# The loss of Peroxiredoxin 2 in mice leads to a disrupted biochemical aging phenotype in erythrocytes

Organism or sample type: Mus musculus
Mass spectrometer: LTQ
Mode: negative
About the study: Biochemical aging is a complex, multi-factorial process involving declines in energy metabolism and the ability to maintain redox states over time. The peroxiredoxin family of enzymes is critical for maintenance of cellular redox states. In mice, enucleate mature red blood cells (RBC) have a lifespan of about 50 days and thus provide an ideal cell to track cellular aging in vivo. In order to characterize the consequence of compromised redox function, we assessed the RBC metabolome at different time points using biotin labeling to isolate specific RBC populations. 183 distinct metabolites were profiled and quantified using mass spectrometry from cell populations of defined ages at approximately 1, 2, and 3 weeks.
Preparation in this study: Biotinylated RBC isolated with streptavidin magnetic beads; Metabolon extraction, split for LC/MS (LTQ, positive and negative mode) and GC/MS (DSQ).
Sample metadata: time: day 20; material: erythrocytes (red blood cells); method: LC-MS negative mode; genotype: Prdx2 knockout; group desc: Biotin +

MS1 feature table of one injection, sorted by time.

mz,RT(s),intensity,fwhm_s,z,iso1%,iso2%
327.2,296,5.2e3,2,-,-,-
286.8,296,4.5e3,3,-,-,-
253.0,296,4.4e3,2,-,-,-
373.6,296,4.1e3,2,-,-,-
509.6,296,4.0e3,2,-,-,-
301.3,296,3.2e3,2,-,-,-
685.3,296,2.9e3,3,-,-,-
216.1,296,2.9e3,2,-,-,-
160.1,296,2.9e3,4,-,-,-
287.6,296,2.7e3,3,-,-,-
388.0,296,2.4e3,3,-,-,-
409.4,296,2.0e3,2,-,-,-
432.2,296,2.0e3,4,-,-,-
349.9,296,1.9e3,7,-,-,-
476.7,296,1.8e3,2,-,-,-
450.5,296,1.8e3,3,-,-,-
758.5,296,1.6e3,2,-,-,-
608.3,296,1.6e3,3,-,-,-
694.8,296,1.5e3,2,-,-,-
651.5,296,1.3e3,4,-,-,-
548.8,296,1.3e3,3,-,-,-
577.8,296,1.3e3,2,-,-,-
504.1,296,1.3e3,4,-,-,-
495.5,296,1.2e3,5,-,-,-
490.7,296,1.2e3,4,-,-,-
571.6,296,1.2e3,5,-,-,-
303.9,296,1.1e3,3,-,-,-
591.4,296,1.0e3,2,-,-,-
228.2,296,1.1e4,4,-,-,-
209.2,296,6.5e3,2,-,-,-
407.5,296,3.8e3,2,-,-,-
336.4,296,2.8e3,2,-,-,-
429.5,296,2.6e3,3,-,-,-
604.1,296,2.2e3,4,-,-,-
701.6,296,2.2e3,2,-,-,-
508.4,296,2.1e3,2,-,-,-
356.0,296,2.0e3,4,-,-,-
556.3,296,2.0e3,4,1,40,-
217.1,296,1.9e3,9,-,-,-
518.3,296,1.9e3,4,-,-,-
591.9,296,1.9e3,3,-,-,-
540.5,296,1.9e3,2,-,-,-
538.6,296,1.8e3,5,-,-,-
431.2,296,1.8e3,3,-,-,-
341.1,296,1.8e3,4,-,-,-
630.5,296,1.7e3,2,-,-,-
832.3,296,1.6e3,3,-,-,-
484.8,296,1.3e3,7,-,-,-
358.2,296,1.3e3,5,-,-,-
542.4,296,1.2e3,9,-,-,-
389.5,296,1.1e3,7,-,-,-
266.4,296,5.9e3,2,-,-,-
376.2,296,4.0e3,1,-,-,-
308.5,296,3.3e3,4,-,-,-
586.4,296,2.3e3,5,-,-,-
359.5,296,1.6e3,4,-,-,-
323.2,296,1.5e3,6,-,-,-
435.9,296,1.5e3,1,-,-,-
288.2,296,1.4e3,3,-,-,-
262.1,296,1.3e3,9,-,-,-
479.5,296,1.3e3,6,-,-,-
362.2,296,1.2e3,8,-,-,-
467.6,296,1.2e3,4,-,-,-
272.7,297,2.9e3,6,-,-,-
417.9,297,2.4e3,1,-,-,-
548.0,297,1.6e3,4,-,-,-
458.2,297,9.9e2,5,-,-,-
285.3,297,5.3e3,2,-,-,-
555.8,297,1.5e3,2,-,-,-
343.1,297,1.4e3,2,-,-,-
639.6,297,1.2e3,4,-,-,-
419.5,297,1.2e3,6,-,-,-
494.4,297,1.1e3,5,-,-,-
311.1,298,1.0e4,2,-,-,-
360.2,298,2.3e3,3,-,-,-
342.1,298,1.8e3,2,-,-,-
446.2,298,1.7e3,3,-,-,-
468.9,298,1.2e3,5,-,-,-
616.4,298,9.6e2,2,-,-,-
445.3,298,9.5e2,4,-,-,-
367.8,298,1.9e3,6,-,-,-
421.7,298,1.6e3,4,-,-,-
730.1,298,1.2e3,2,-,-,-
549.8,298,9.8e2,3,-,-,-
480.2,299,3.0e3,4,1,38,24
417.3,299,2.0e3,4,-,-,-
541.6,299,1.4e3,7,-,-,-
393.7,299,1.3e3,5,-,-,-
519.2,299,1.2e3,8,-,-,-
378.5,299,1.1e3,5,-,-,-
477.5,299,1.1e3,3,-,-,-
452.1,299,9.9e2,3,-,-,-
456.1,299,4.9e3,4,-,-,-
356.6,299,3.4e3,4,-,-,-
370.2,299,2.4e3,2,-,-,-
309.2,299,2.1e3,4,-,-,-
387.5,299,2.0e3,6,-,-,-
441.5,299,1.7e3,8,-,-,-
275.2,299,1.6e3,5,-,-,-
491.0,299,1.4e3,4,-,-,-
606.0,299,1.3e3,2,-,-,-
424.7,299,1.1e3,6,-,-,-
496.7,299,1.0e3,3,-,-,-
456.4,299,3.4e3,4,1,32,-
349.1,299,1.9e3,2,-,-,-
455.6,299,1.8e3,5,-,-,-
288.9,299,1.5e3,5,-,-,-
427.0,299,1.5e3,3,-,-,-
476.6,299,1.3e3,4,-,-,-
722.6,299,1.1e3,2,-,-,-
245.8,299,1.1e3,4,-,-,-
544.5,299,1.1e3,3,-,-,-
538.7,299,1.0e3,4,-,-,-
399.1,300,4.2e3,4,-,-,-
526.1,300,3.2e3,2,1,33,19
248.2,300,2.0e3,6,-,-,-
658.9,300,1.9e3,2,-,-,-
371.0,300,1.8e3,4,-,-,-
455.0,300,1.2e3,4,-,-,-
313.2,300,7.2e3,8,-,-,-
449.2,300,2.6e3,3,-,-,-
344.1,300,1.6e3,6,-,-,-
564.3,300,1.4e3,2,-,-,-
630.9,300,1.1e3,4,-,-,-
296.3,300,1.1e3,3,-,-,-
327.2,301,1.1e4,2,-,-,-
204.4,301,2.1e3,11,-,-,-
321.3,301,1.6e3,4,-,-,-
520.3,301,1.3e3,4,-,-,-
578.3,301,1.1e3,4,-,-,-
260.1,301,9.8e2,3,-,-,-
266.4,301,7.4e3,2,-,-,-
338.6,301,2.9e3,5,-,-,-
369.1,301,1.6e3,2,-,-,-
287.2,301,1.5e3,3,-,-,-
379.5,301,1.1e3,3,-,-,-
325.2,302,4.7e3,2,-,-,-
366.9,302,1.7e3,5,-,-,-
472.7,302,1.3e3,2,-,-,-
478.5,302,1.3e3,5,-,-,-
508.4,302,1.0e3,4,-,-,-
111.2,302,3.7e3,5,-,-,-
389.1,302,2.3e3,4,-,-,-
350.8,302,1.7e3,5,-,-,-
480.5,302,1.6e3,4,-,-,-
386.7,302,1.4e3,6,-,-,-
490.4,302,1.4e3,6,-,-,-
504.6,302,1.0e3,5,-,-,-
398.5,303,1.3e3,3,-,-,-
472.2,303,1.2e3,5,-,-,-
584.1,303,9.8e2,4,-,-,-
859.9,303,9.7e2,1,-,-,-
372.7,303,3.7e3,4,-,-,-
393.0,303,2.7e3,5,-,-,-
431.2,303,1.4e3,4,-,-,-
780.3,303,1.3e3,4,-,-,-
374.7,303,1.2e3,3,-,-,-
407.3,304,1.1e4,2,1,34,-
298.3,304,8.4e3,2,-,-,-
261.1,304,6.5e3,2,-,-,-
245.1,304,2.2e3,10,-,-,-
296.5,304,1.9e3,6,-,-,-
443.3,304,1.4e3,3,-,-,-
576.3,304,1.4e3,8,-,-,-
468.2,304,1.1e3,3,-,-,-
556.2,304,1.1e3,2,-,-,-
276.2,304,1.1e3,3,-,-,-
432.0,304,1.0e3,3,-,-,-
614.3,304,9.7e2,6,-,-,-
221.2,304,5.2e3,2,-,-,-
364.2,304,2.1e3,9,-,-,-
337.5,304,1.8e3,4,-,-,-
451.3,304,1.6e3,3,-,-,-
484.4,304,1.6e3,3,-,-,-
833.0,304,1.5e3,3,-,-,-
437.5,304,1.4e3,5,-,-,-
582.8,304,1.1e3,2,-,-,-
382.2,304,1.1e3,9,-,-,-
500.6,304,1.0e3,4,-,-,-
449.3,304,4.5e3,2,-,-,-
510.3,304,4.0e3,3,1,48,25
415.6,304,2.4e3,6,-,-,-
380.0,304,2.0e3,4,-,-,-
406.6,304,1.8e3,7,-,-,-
635.2,304,1.6e3,3,-,-,-
461.4,304,1.6e3,2,1,42,-
507.0,304,1.4e3,3,-,-,-
835.1,304,1.3e3,3,-,-,-
544.3,304,1.2e3,3,-,-,-
778.2,304,1.1e3,3,-,-,-
546.4,304,1.0e3,2,-,-,-
648.0,305,4.5e3,1,1,43,26
422.6,305,2.3e3,4,-,-,-
299.1,305,8.4e3,3,-,-,-
377.1,305,4.6e3,4,-,-,-
633.4,305,1.8e3,5,-,-,-
446.3,305,1.2e3,5,-,-,-
582.0,305,9.2e2,7,-,-,-
274.0,306,1.1e4,2,-,-,-
266.4,306,1.0e4,2,-,-,-
